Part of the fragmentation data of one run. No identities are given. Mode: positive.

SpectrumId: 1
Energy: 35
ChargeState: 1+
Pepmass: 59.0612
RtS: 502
x: [58.066, 59.061]
i: [16, 1000]

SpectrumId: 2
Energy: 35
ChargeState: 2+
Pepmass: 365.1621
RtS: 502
x: [70.066, 72.081, 84.045, 84.081, 110.072, 118.087, 193.134, 225.098, 304.870, 305.161]
i: [521, 1000, 694, 318, 517, 470, 402, 778, 422, 692]

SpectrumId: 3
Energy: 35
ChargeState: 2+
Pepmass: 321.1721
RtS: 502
x: [60.045, 70.066, 117.066, 127.087, 141.102, 175.119, 249.145, 255.146, 329.193, 400.231]
i: [176, 1000, 169, 202, 175, 152, 563, 187, 359, 686]

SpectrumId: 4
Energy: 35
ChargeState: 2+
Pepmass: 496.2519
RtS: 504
x: [70.066, 84.045, 129.066, 155.082, 175.119, 240.099, 283.140, 369.225, 554.305, 651.357]
i: [1000, 270, 257, 338, 479, 232, 362, 769, 237, 246]

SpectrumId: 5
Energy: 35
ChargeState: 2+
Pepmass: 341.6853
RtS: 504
x: [70.066, 74.007, 84.081, 110.072, 127.087, 146.027, 192.033, 277.656, 329.194, 457.253]
i: [597, 106, 86, 103, 134, 102, 1000, 216, 163, 110]

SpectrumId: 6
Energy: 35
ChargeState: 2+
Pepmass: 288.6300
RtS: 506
x: [60.057, 70.066, 110.072, 112.087, 129.103, 158.093, 175.119, 231.098, 271.177, 275.125]
i: [154, 1000, 498, 166, 182, 256, 779, 322, 235, 204]

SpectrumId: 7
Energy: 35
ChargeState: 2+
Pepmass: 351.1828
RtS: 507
x: [70.066, 86.061, 86.097, 129.103, 143.118, 171.077, 266.130, 266.632, 418.205, 531.253]
i: [250, 723, 627, 144, 930, 148, 1000, 186, 547, 338]

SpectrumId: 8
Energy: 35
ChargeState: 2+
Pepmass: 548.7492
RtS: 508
x: [84.045, 101.071, 127.087, 155.082, 183.150, 226.083, 229.155, 241.082, 243.109, 258.109]
i: [480, 239, 253, 218, 145, 178, 1000, 296, 142, 147]

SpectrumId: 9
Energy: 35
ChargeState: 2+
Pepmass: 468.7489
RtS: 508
x: [70.066, 86.061, 86.097, 127.087, 155.082, 171.077, 304.879, 612.309, 669.333, 670.336]
i: [875, 191, 303, 978, 1000, 216, 209, 336, 458, 198]

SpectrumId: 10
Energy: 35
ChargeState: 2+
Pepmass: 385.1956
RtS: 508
x: [70.066, 86.061, 101.071, 134.027, 136.062, 171.076, 244.166, 301.187, 320.177, 320.678]
i: [439, 363, 316, 938, 1000, 218, 175, 243, 392, 365]

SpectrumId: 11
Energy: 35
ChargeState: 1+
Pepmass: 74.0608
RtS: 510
x: [56.050, 57.034, 74.061]
i: [1000, 329, 891]

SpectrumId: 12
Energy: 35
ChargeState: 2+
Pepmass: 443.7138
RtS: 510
x: [86.061, 101.071, 143.082, 171.077, 299.135, 329.194, 379.685, 380.186, 460.234, 645.314]
i: [1000, 585, 287, 283, 281, 320, 757, 322, 247, 234]

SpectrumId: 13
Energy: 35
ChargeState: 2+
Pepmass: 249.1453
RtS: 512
x: [70.066, 84.081, 102.056, 132.012, 148.061, 202.391, 203.049, 232.118, 304.864, 400.231]
i: [1000, 483, 234, 999, 225, 336, 246, 487, 362, 277]

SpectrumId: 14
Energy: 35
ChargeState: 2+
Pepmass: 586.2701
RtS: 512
x: [84.081, 127.087, 129.102, 155.082, 171.077, 187.108, 244.130, 244.166, 523.263, 985.437]
i: [152, 439, 383, 535, 214, 1000, 314, 310, 339, 245]

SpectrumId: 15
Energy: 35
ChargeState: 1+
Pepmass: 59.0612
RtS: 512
x: [53.051, 59.061]
i: [6, 1000]

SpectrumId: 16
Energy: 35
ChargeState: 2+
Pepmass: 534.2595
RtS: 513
x: [84.081, 127.087, 129.103, 141.102, 155.082, 169.097, 186.124, 226.119, 229.119, 283.140]
i: [280, 1000, 979, 162, 828, 227, 285, 370, 219, 224]

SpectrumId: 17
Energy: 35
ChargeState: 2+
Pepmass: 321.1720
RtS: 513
x: [60.045, 70.066, 105.066, 127.087, 141.102, 249.145, 249.647, 255.145, 329.193, 400.230]
i: [224, 1000, 145, 178, 150, 546, 153, 144, 301, 573]

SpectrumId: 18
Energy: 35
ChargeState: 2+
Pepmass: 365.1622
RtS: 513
x: [70.066, 72.082, 84.045, 110.072, 203.053, 214.134, 225.098, 260.140, 287.151, 305.161]
i: [664, 972, 546, 559, 413, 419, 849, 546, 434, 1000]

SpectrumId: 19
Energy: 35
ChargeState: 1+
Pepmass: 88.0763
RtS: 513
x: [63.939, 70.066, 72.045, 88.076]
i: [5, 32, 12, 1000]

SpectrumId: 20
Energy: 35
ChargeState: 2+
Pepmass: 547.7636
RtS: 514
x: [127.087, 129.103, 147.077, 155.082, 171.077, 229.119, 229.155, 513.243, 752.369, 780.361]
i: [864, 483, 435, 840, 415, 472, 646, 711, 439, 1000]

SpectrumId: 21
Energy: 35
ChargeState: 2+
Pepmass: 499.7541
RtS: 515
x: [70.066, 86.061, 86.097, 127.087, 129.103, 155.082, 171.077, 187.108, 244.130, 304.871]
i: [1000, 182, 185, 547, 239, 507, 159, 461, 162, 224]

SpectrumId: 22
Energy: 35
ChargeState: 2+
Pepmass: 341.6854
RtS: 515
x: [70.066, 101.072, 115.087, 127.087, 175.119, 192.033, 277.656, 329.194, 440.224, 457.252]
i: [1000, 187, 153, 226, 168, 217, 525, 427, 143, 301]

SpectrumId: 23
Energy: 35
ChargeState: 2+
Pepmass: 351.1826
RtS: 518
x: [70.066, 86.061, 86.097, 143.118, 171.077, 215.114, 266.130, 266.632, 418.205, 531.253]
i: [131, 771, 564, 875, 165, 157, 1000, 238, 447, 244]

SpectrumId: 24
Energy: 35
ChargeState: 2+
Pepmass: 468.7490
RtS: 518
x: [70.066, 86.061, 86.097, 104.108, 127.087, 155.082, 183.149, 612.310, 669.331, 670.336]
i: [632, 227, 243, 167, 1000, 945, 190, 327, 490, 173]

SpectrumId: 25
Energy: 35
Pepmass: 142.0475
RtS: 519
x: [56.854, 56.866, 56.886, 61.420, 69.351, 82.944, 97.374, 138.269, 142.050]
i: [553, 694, 795, 554, 534, 555, 585, 551, 1000]

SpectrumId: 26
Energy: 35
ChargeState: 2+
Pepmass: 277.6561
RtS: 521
x: [70.066, 115.087, 127.087, 155.082, 175.119, 249.146, 255.145, 312.167, 329.194, 400.231]
i: [1000, 69, 573, 203, 161, 92, 192, 77, 229, 478]

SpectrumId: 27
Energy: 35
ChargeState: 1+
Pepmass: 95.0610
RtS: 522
x: [59.027, 59.057, 59.063, 59.065, 68.050, 95.061]
i: [73, 79, 91, 74, 223, 1000]

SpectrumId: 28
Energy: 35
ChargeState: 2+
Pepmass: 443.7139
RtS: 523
x: [70.066, 86.061, 101.072, 129.103, 171.077, 299.135, 329.194, 379.685, 380.186, 645.314]
i: [765, 1000, 597, 322, 394, 273, 352, 913, 281, 299]

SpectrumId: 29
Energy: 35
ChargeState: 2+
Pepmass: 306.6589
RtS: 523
x: [70.066, 84.081, 127.087, 129.102, 155.082, 175.119, 278.148, 329.193, 440.227, 458.234]
i: [1000, 205, 638, 204, 211, 232, 250, 383, 127, 139]

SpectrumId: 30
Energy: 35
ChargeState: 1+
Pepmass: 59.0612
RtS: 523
x: [59.061]
i: [1000]

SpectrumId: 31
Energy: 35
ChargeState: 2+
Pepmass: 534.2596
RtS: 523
x: [84.081, 127.087, 129.103, 141.102, 155.082, 186.124, 208.108, 226.119, 229.119, 283.140]
i: [215, 1000, 887, 204, 894, 356, 164, 321, 404, 177]

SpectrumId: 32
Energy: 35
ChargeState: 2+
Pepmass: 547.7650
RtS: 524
x: [127.087, 141.102, 147.077, 155.082, 343.173, 485.244, 513.242, 752.367, 780.365, 781.366]
i: [281, 283, 373, 367, 743, 336, 872, 509, 1000, 457]

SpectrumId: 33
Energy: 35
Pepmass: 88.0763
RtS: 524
x: [50.909, 57.066, 70.066, 72.045, 88.076]
i: [6, 7, 25, 18, 1000]

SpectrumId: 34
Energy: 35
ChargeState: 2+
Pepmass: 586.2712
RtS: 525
x: [127.087, 129.102, 155.082, 187.108, 244.129, 244.166, 760.321, 900.420, 928.409, 985.437]
i: [471, 152, 402, 1000, 307, 130, 150, 128, 159, 305]

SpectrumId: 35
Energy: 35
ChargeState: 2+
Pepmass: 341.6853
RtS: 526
x: [70.066, 101.071, 115.087, 127.087, 175.119, 277.656, 278.158, 329.194, 439.242, 457.253]
i: [1000, 185, 178, 213, 151, 469, 136, 441, 208, 256]

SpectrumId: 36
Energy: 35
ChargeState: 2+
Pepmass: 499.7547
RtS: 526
x: [70.066, 86.061, 86.097, 115.087, 127.087, 129.103, 155.082, 171.076, 187.108, 304.867]
i: [1000, 135, 158, 114, 430, 150, 475, 109, 372, 100]

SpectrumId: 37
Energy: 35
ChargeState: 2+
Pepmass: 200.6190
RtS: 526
x: [70.066, 90.056, 101.071, 127.087, 129.066, 136.590, 155.082, 175.119, 272.172, 329.194]
i: [535, 194, 201, 183, 172, 217, 240, 1000, 457, 427]

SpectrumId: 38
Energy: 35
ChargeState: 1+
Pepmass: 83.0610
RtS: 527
x: [52.875, 56.050, 63.382, 66.516, 66.560, 72.383, 72.408, 75.566, 78.969, 83.061]
i: [68, 229, 64, 70, 91, 66, 74, 66, 76, 1000]

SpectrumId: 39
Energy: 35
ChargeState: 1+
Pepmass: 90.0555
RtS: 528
x: [64.000, 70.927, 72.045, 72.082, 90.056]
i: [157, 140, 349, 575, 1000]

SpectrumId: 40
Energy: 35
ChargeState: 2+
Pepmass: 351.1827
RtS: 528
x: [70.066, 86.061, 86.097, 143.082, 143.118, 171.077, 266.130, 266.631, 418.205, 531.253]
i: [229, 639, 444, 132, 790, 163, 1000, 180, 389, 228]

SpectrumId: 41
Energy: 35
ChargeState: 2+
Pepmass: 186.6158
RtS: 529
x: [70.066, 84.081, 88.022, 127.087, 129.102, 140.071, 141.102, 147.113, 170.081, 301.187]
i: [1000, 434, 675, 452, 351, 284, 196, 229, 408, 293]

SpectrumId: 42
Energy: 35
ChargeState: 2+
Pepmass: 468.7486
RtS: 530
x: [70.066, 86.061, 86.097, 104.107, 127.087, 155.082, 171.077, 258.110, 612.310, 669.332]
i: [1000, 232, 252, 563, 882, 987, 209, 604, 197, 578]

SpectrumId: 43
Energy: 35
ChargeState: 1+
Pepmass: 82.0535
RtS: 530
x: [51.067, 54.035, 55.043, 56.050, 82.053]
i: [202, 423, 231, 463, 1000]

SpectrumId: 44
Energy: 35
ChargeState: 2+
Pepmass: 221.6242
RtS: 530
x: [58.066, 70.066, 86.061, 119.049, 175.119, 178.123, 221.624, 272.173, 304.867, 329.193]
i: [292, 254, 1000, 355, 442, 483, 272, 386, 255, 664]

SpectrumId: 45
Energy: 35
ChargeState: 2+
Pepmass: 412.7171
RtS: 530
x: [70.066, 84.082, 86.061, 101.072, 110.072, 127.087, 129.103, 171.077, 226.156, 348.688]
i: [1000, 305, 650, 319, 209, 254, 648, 375, 306, 647]

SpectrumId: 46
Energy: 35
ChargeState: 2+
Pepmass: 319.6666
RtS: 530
x: [70.066, 110.072, 129.103, 135.067, 156.077, 173.092, 185.056, 218.094, 235.121, 284.145]
i: [487, 602, 853, 617, 986, 486, 1000, 724, 666, 721]

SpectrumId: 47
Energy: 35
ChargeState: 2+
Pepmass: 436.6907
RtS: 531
x: [70.066, 86.061, 100.076, 101.072, 130.050, 149.024, 175.120, 189.087, 304.880, 400.220]
i: [970, 568, 281, 259, 230, 197, 235, 1000, 190, 223]

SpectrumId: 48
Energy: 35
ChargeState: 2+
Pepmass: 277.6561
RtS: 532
x: [70.066, 127.087, 155.082, 175.119, 249.145, 255.145, 312.167, 329.193, 400.231, 401.234]
i: [1000, 614, 243, 131, 119, 195, 90, 231, 588, 89]

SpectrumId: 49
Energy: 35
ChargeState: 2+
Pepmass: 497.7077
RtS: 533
x: [70.066, 84.045, 86.061, 102.056, 155.082, 165.103, 171.077, 187.072, 266.114, 436.184]
i: [1000, 295, 165, 360, 160, 252, 196, 547, 167, 210]

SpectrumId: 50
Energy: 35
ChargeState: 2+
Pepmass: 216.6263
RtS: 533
x: [70.066, 72.082, 84.081, 129.102, 147.113, 158.081, 171.077, 175.120, 200.103, 200.128]
i: [461, 493, 364, 258, 243, 1000, 235, 388, 385, 283]

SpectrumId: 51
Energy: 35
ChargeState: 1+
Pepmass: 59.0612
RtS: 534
x: [59.061]
i: [1000]

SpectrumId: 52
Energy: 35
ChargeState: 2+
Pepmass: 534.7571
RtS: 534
x: [127.087, 129.102, 132.066, 155.082, 186.124, 197.104, 226.119, 229.119, 487.227, 840.395]
i: [656, 460, 240, 744, 207, 147, 230, 1000, 369, 338]

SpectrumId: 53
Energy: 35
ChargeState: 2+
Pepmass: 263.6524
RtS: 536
x: [70.066, 84.081, 110.072, 127.087, 129.103, 155.082, 200.093, 244.166, 301.188, 372.225]
i: [1000, 283, 189, 717, 171, 271, 118, 233, 230, 332]

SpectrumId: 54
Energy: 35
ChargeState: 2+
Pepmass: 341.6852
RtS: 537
x: [70.066, 115.087, 127.087, 155.082, 244.130, 277.656, 329.194, 411.246, 439.242, 457.252]
i: [1000, 106, 187, 132, 125, 228, 190, 122, 396, 138]

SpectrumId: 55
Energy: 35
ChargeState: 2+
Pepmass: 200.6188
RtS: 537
x: [70.066, 101.071, 127.087, 129.066, 136.590, 155.082, 175.119, 255.145, 272.172, 329.193]
i: [505, 299, 214, 207, 197, 164, 1000, 144, 453, 510]

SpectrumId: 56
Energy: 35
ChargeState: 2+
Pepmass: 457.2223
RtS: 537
x: [70.066, 74.061, 84.082, 102.055, 120.066, 127.087, 129.102, 155.082, 186.124, 393.193]
i: [1000, 154, 175, 193, 547, 291, 368, 192, 212, 161]

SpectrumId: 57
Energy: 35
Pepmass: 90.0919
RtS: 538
x: [61.091, 64.002, 72.082, 78.926, 90.092]
i: [319, 361, 1000, 336, 760]

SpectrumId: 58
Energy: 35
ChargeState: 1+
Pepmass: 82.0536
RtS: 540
x: [54.035, 56.050, 67.896, 82.053]
i: [486, 240, 234, 1000]

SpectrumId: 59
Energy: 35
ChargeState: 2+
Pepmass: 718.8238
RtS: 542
x: [171.077, 244.129, 414.199, 511.251, 628.270, 654.795, 681.321, 728.335, 756.327, 926.397]
i: [643, 1000, 647, 948, 485, 710, 726, 362, 625, 385]

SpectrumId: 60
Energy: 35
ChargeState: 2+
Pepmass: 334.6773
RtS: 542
x: [70.066, 95.086, 115.087, 123.056, 136.062, 175.119, 277.656, 329.193, 440.228, 457.252]
i: [1000, 153, 267, 175, 172, 178, 498, 430, 153, 237]

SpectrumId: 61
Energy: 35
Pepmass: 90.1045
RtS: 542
x: [52.904, 56.962, 56.972, 63.971, 64.001, 72.082, 84.929]
i: [586, 1000, 698, 545, 619, 838, 609]

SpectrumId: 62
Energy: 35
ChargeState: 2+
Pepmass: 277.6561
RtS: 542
x: [70.066, 127.087, 155.082, 175.119, 249.146, 255.146, 329.194, 383.204, 400.231, 401.234]
i: [1000, 714, 270, 161, 140, 209, 228, 104, 686, 110]

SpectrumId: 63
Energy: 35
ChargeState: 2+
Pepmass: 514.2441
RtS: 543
x: [127.087, 129.103, 155.082, 187.108, 188.112, 244.130, 258.110, 616.270, 841.381, 842.381]
i: [303, 128, 306, 1000, 131, 248, 112, 147, 146, 106]

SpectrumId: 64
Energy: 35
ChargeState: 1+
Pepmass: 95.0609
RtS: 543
x: [68.050, 69.046, 71.103, 95.061]
i: [164, 81, 36, 1000]

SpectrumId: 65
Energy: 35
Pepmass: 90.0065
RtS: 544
x: [53.063, 53.073, 57.058, 57.063, 72.082]
i: [671, 606, 569, 627, 1000]

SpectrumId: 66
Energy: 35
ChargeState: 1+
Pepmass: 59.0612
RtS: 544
x: [59.061, 59.087]
i: [1000, 10]

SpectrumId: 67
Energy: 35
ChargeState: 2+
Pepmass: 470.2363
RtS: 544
x: [70.066, 86.061, 90.056, 147.077, 171.077, 197.103, 304.878, 427.242, 455.237, 625.306]
i: [1000, 254, 182, 337, 285, 266, 198, 186, 180, 292]

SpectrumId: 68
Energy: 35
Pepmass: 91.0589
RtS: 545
x: [63.968, 70.066, 72.082, 73.085, 91.059]
i: [56, 56, 1000, 70, 206]

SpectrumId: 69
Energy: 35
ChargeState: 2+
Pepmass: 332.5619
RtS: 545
x: [84.081, 97.029, 123.056, 128.071, 129.103, 136.062, 173.092, 244.133, 348.071, 428.037]
i: [127, 122, 1000, 113, 73, 892, 109, 98, 79, 68]

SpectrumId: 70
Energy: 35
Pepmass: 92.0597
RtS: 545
x: [52.939, 75.057, 92.060]
i: [552, 668, 1000]

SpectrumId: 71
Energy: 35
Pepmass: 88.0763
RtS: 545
x: [68.095, 70.066, 72.045, 73.930, 88.076]
i: [6, 22, 7, 5, 1000]

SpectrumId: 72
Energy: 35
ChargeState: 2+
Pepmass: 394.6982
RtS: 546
x: [70.066, 86.061, 86.097, 143.082, 143.118, 203.303, 304.877, 309.646, 310.147, 505.237]
i: [172, 719, 357, 125, 648, 134, 143, 1000, 356, 267]

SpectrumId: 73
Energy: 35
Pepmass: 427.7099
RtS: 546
x: [70.066, 90.056, 338.342]
i: [73, 1000, 50]

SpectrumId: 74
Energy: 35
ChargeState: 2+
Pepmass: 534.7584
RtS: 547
x: [127.087, 129.103, 132.066, 155.082, 197.104, 229.119, 286.140, 487.226, 615.283, 840.398]
i: [470, 188, 214, 398, 151, 1000, 175, 332, 139, 279]

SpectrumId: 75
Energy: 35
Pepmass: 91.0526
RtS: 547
x: [54.090, 61.959, 62.635, 66.608, 69.259, 82.709, 84.355]
i: [852, 852, 794, 1000, 837, 774, 836]

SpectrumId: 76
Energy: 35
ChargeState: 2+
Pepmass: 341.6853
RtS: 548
x: [70.066, 110.072, 115.087, 127.087, 155.082, 156.077, 277.657, 329.193, 439.242, 457.252]
i: [1000, 264, 148, 186, 150, 182, 171, 165, 271, 166]

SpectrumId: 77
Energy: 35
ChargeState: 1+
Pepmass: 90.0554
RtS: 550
x: [63.969, 69.055, 70.004, 90.056]
i: [244, 234, 267, 1000]

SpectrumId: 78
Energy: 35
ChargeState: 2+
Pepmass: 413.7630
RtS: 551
x: [70.066, 86.097, 120.081, 127.087, 129.103, 155.081, 226.155, 233.165, 244.166, 566.365]
i: [1000, 418, 309, 356, 249, 202, 238, 240, 279, 200]

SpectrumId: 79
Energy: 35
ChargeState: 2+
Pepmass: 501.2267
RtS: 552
x: [70.066, 86.061, 145.061, 156.077, 171.077, 173.056, 304.877, 379.685, 380.187, 758.361]
i: [562, 701, 427, 338, 385, 1000, 479, 783, 402, 481]

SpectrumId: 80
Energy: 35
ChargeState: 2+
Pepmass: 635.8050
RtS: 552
x: [129.102, 141.102, 145.097, 155.081, 171.077, 226.119, 242.114, 269.161, 386.204, 590.279]
i: [449, 464, 901, 698, 821, 1000, 537, 435, 901, 929]

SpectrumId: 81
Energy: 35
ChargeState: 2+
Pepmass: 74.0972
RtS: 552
x: [52.921, 53.940, 54.913, 56.050, 57.034, 61.486, 61.585, 62.947, 74.097, 86.616]
i: [38, 35, 36, 177, 49, 37, 43, 34, 1000, 37]

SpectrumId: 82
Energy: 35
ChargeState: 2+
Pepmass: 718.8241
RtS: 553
x: [169.097, 171.077, 244.130, 414.199, 511.252, 628.268, 654.795, 655.297, 681.321, 756.327]
i: [434, 628, 1000, 571, 895, 460, 978, 576, 577, 493]

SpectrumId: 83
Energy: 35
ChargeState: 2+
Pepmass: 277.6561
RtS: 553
x: [70.066, 127.087, 129.103, 148.061, 155.082, 175.119, 249.146, 255.145, 329.193, 400.231]
i: [1000, 537, 141, 128, 257, 188, 144, 183, 208, 559]

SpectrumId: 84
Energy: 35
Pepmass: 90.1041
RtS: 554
x: [50.097, 55.339, 56.822, 61.330, 61.409, 66.360, 69.247, 69.302, 73.094, 82.523]
i: [1000, 990, 872, 858, 909, 892, 875, 863, 887, 961]

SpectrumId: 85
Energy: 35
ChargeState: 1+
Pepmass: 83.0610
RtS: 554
x: [56.050, 63.886, 63.949, 83.061]
i: [326, 27, 21, 1000]

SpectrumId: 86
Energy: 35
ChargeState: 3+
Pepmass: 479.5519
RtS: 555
x: [101.072, 149.024, 171.077, 244.130, 304.881, 448.200, 533.234, 533.736, 628.270, 798.338]
i: [314, 291, 253, 257, 271, 242, 1000, 500, 228, 265]

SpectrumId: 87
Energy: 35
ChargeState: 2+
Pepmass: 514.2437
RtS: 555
x: [127.087, 129.102, 155.082, 187.108, 244.130, 304.873, 616.269, 756.362, 784.358, 841.379]
i: [322, 128, 311, 1000, 279, 241, 119, 131, 108, 186]

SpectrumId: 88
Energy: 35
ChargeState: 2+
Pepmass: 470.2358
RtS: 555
x: [70.066, 86.061, 90.056, 147.077, 171.077, 197.104, 361.683, 427.242, 455.237, 625.306]
i: [1000, 220, 244, 426, 305, 334, 272, 321, 294, 572]

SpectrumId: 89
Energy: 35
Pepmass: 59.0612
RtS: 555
x: [56.892, 59.061]
i: [6, 1000]

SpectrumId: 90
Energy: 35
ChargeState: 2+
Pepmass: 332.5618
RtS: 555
x: [97.029, 123.056, 124.059, 136.062, 137.065, 232.083, 348.070, 428.037]
i: [127, 1000, 55, 914, 48, 55, 82, 75]

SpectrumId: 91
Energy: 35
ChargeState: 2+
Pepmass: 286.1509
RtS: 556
x: [70.066, 116.071, 127.087, 154.061, 175.119, 227.103, 252.098, 269.125, 286.151, 416.225]
i: [396, 173, 158, 105, 111, 159, 76, 100, 1000, 155]

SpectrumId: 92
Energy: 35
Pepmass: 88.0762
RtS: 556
x: [60.917, 65.990, 65.992, 66.048, 66.056, 70.038, 70.066, 72.045, 74.891, 88.076]
i: [7, 8, 7, 6, 6, 9, 19, 11, 7, 1000]

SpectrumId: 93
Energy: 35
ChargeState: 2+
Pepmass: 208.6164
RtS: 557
x: [60.045, 70.066, 87.045, 117.066, 123.056, 129.102, 145.061, 175.119, 272.172, 329.194]
i: [1000, 394, 469, 380, 561, 168, 215, 833, 499, 411]

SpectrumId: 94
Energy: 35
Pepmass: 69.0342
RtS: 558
x: [51.042, 52.964, 53.003, 54.944, 57.036, 59.238, 61.582, 63.993, 64.211, 69.034]
i: [105, 98, 348, 101, 112, 99, 112, 93, 103, 1000]

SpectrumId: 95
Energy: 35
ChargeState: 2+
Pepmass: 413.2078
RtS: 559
x: [70.066, 86.097, 120.081, 127.087, 129.103, 226.155, 233.165, 244.166, 283.687, 566.366]
i: [1000, 571, 400, 535, 314, 322, 380, 230, 224, 243]

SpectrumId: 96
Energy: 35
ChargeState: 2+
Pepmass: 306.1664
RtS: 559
x: [70.066, 127.087, 155.082, 175.120, 202.566, 277.657, 312.167, 329.194, 386.216, 457.252]
i: [1000, 543, 241, 158, 162, 115, 102, 156, 120, 311]

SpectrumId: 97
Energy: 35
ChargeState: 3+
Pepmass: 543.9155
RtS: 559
x: [136.062, 145.061, 171.077, 173.056, 329.193, 460.235, 671.832, 672.334, 729.345, 743.387]
i: [839, 592, 1000, 495, 465, 771, 640, 460, 557, 609]

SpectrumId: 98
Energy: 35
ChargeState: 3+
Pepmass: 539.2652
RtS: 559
x: [143.082, 171.077, 244.166, 300.063, 301.188, 372.225, 442.728, 501.252, 643.342, 694.849]
i: [594, 884, 985, 662, 1000, 619, 761, 651, 807, 631]

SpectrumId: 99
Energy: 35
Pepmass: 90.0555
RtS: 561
x: [70.889, 72.045, 72.082, 77.970, 90.056]
i: [200, 227, 227, 204, 1000]

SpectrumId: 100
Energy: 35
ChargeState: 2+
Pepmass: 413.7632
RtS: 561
x: [70.066, 86.097, 120.081, 127.087, 129.103, 226.155, 233.165, 244.166, 283.687, 566.367]
i: [1000, 687, 399, 491, 378, 401, 352, 368, 283, 294]

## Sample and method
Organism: Bacteroides fragilis
MS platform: Thermo Q-Exactive HF
Preparation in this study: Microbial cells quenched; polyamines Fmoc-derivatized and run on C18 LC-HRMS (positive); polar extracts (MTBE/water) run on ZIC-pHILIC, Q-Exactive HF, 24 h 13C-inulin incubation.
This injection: method: HILIC-HRMS; strain: ATCC 25285; time: 24 h; treatment: 13C-labelled inulin tracer; material: microbial cells
Dataset: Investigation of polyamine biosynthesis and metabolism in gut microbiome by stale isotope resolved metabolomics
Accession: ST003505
